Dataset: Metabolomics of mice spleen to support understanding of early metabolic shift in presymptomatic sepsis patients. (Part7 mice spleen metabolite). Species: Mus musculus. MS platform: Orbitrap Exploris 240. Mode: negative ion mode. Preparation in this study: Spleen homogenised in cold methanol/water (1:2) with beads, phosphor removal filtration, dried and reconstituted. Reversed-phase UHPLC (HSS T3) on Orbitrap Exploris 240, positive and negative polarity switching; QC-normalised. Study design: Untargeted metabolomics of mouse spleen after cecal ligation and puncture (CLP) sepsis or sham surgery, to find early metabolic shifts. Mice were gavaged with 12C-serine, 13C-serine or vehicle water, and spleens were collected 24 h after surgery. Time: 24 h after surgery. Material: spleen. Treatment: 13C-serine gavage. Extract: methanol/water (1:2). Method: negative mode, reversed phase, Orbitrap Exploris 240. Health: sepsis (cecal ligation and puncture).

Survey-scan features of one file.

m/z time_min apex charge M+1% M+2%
842.272 4.19 6.4e4 1 39 -
219.081 4.21 3.8e5 1 9 -
220.991 4.21 2.9e5 - - -
428.086 4.21 2.8e5 - - -
103.920 4.21 1.3e5 - - -
377.089 4.21 1.1e5 - - -
373.076 4.21 7.4e4 - - -
288.996 4.21 6.6e4 - - -
693.210 4.21 6.2e4 - - -
474.092 4.22 4.8e5 1 20 3
89.024 4.22 3.9e5 - - -
403.087 4.22 2.6e5 1 23 -
235.076 4.22 2.4e5 1 9 -
317.998 4.22 1.6e5 - - -
681.971 4.22 1.4e5 - - -
419.082 4.22 1.1e5 1 28 -
464.063 4.22 6.3e4 1 20 -
447.131 4.23 1.7e5 1 17 -
126.881 4.23 1.4e5 - - -
307.969 4.23 1.3e5 - - -
389.003 4.23 1.2e5 - - -
349.868 4.23 9.0e4 - - -
392.945 4.23 8.1e4 - - -
332.969 4.23 6.6e4 - - -
162.839 4.24 2.2e5 - - -
160.842 4.24 2.1e5 - - -
342.997 4.24 2.1e5 - - -
172.868 4.24 8.4e4 - - -
187.861 4.24 6.3e4 - - -
352.013 4.25 1.9e5 - - -
362.042 4.25 1.8e5 1 16 -
341.984 4.25 1.4e5 - - -
187.109 4.25 6.2e4 - - -
343.981 4.26 6.6e4 - - -
360.062 4.27 1.4e5 1 16 -
350.034 4.27 6.5e4 - - -
274.973 4.28 3.3e5 1 7 -
130.051 4.28 2.9e5 - - -
264.945 4.28 1.8e5 - - -
234.956 4.28 1.6e5 - - -
587.353 4.28 1.4e5 1 36 -
279.954 4.28 1.3e5 - - -
88.040 4.28 8.8e4 - - -
325.959 4.28 7.5e4 - - -
310.950 4.28 7.5e4 - - -
380.886 4.28 6.6e4 - - -
89.024 4.30 3.8e5 - - -
173.093 4.30 8.0e4 - - -
198.088 4.30 6.3e4 - - -
117.019 4.31 3.2e5 1 5 -
217.083 4.31 1.9e5 - - -
251.913 4.31 1.1e5 - - -
261.942 4.31 1.1e5 - - -
179.936 4.31 1.0e5 - - -
241.884 4.31 9.7e4 - - -
102.934 4.31 6.9e4 - - -
275.919 4.31 6.7e4 - - -
808.419 4.32 1.1e5 - - -
134.988 4.32 8.4e4 - - -
133.907 4.32 7.7e4 - - -
160.842 4.33 2.8e5 - - -
229.874 4.33 2.1e5 - - -
239.903 4.33 1.9e5 - - -
126.881 4.33 1.5e5 - - -
170.871 4.33 1.4e5 - - -
307.856 4.33 1.3e5 - - -
164.836 4.33 9.0e4 - - -
257.914 4.33 8.9e4 - - -
187.861 4.33 8.3e4 - - -
231.871 4.33 7.9e4 - - -
219.845 4.34 1.6e5 - - -
221.843 4.34 1.0e5 - - -
238.858 4.34 7.0e4 - - -
617.281 4.34 6.1e4 - - -
137.899 4.35 4.2e5 - - -
197.902 4.35 3.2e5 - - -
207.837 4.35 2.7e5 - - -
205.840 4.35 2.4e5 - - -
219.863 4.35 1.1e5 - - -
199.899 4.35 1.1e5 - - -
223.902 4.35 1.1e5 - - -
163.847 4.35 1.1e5 - - -
221.947 4.35 1.1e5 - - -
303.914 4.35 9.7e4 - - -
161.850 4.35 9.6e4 - - -
511.793 4.35 9.6e4 1 27 -
238.875 4.35 9.5e4 - - -
248.904 4.35 9.2e4 - - -
293.885 4.35 9.1e4 - - -
209.834 4.35 8.8e4 - - -
153.913 4.35 8.3e4 - - -
465.787 4.35 8.1e4 1 30 -
187.874 4.35 8.1e4 - - -
129.867 4.35 7.5e4 - - -
197.808 4.35 7.5e4 - - -
531.243 4.35 7.3e4 - - -
91.912 4.35 7.1e4 - - -
255.822 4.35 6.5e4 - - -
211.918 4.35 6.4e4 - - -
148.879 4.35 6.2e4 - - -
